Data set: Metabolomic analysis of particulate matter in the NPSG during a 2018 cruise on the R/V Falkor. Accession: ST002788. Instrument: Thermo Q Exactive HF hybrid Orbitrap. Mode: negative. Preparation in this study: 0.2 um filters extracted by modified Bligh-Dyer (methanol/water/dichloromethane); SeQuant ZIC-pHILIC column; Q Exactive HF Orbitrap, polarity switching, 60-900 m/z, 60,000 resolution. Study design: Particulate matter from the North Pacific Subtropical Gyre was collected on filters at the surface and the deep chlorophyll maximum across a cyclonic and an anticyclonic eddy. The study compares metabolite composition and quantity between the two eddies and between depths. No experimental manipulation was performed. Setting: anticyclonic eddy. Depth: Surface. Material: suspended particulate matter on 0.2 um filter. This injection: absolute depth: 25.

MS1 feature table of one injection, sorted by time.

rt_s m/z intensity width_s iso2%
491 271.119 9.3e4 30 -
491 204.848 8.9e4 48 -
491 71.013 8.1e4 12 -
491 247.082 4.7e4 20 -
492 61.017 3.2e5 9 -
492 171.831 1.9e5 29 -
492 268.762 1.6e5 19 -
492 212.940 1.6e5 16 -
492 270.759 1.6e5 17 -
492 314.710 1.2e5 17 -
492 230.904 8.0e4 14 -
493 311.912 1.8e5 21 -
493 227.307 1.2e5 24 -
493 272.757 9.5e4 14 -
493 296.891 5.6e4 11 -
494 225.813 9.1e4 14 -
494 259.921 6.9e4 22 -
494 380.906 6.0e4 6 -
495 84.008 7.5e4 16 -
495 206.075 5.1e4 6 -
495 186.882 1.6e5 34 -
495 214.937 1.5e5 13 -
495 222.815 1.1e5 16 -
495 144.056 1.1e5 17 -
496 332.916 2.6e5 28 -
496 232.925 1.5e5 32 -
496 257.103 6.9e4 36 -
497 61.001 4.7e5 5 -
497 330.919 4.6e5 34 -
497 228.806 9.7e4 26 -
497 251.945 6.0e4 39 -
497 170.833 5.7e4 18 -
497 207.846 5.5e4 8 -
497 235.082 5.3e4 12 -
497 348.870 4.6e4 8 -
498 60.983 4.4e5 9 -
498 130.040 3.1e5 10 -
498 157.051 2.1e5 8 -
498 224.812 1.9e5 27 -
498 131.035 1.8e5 15 -
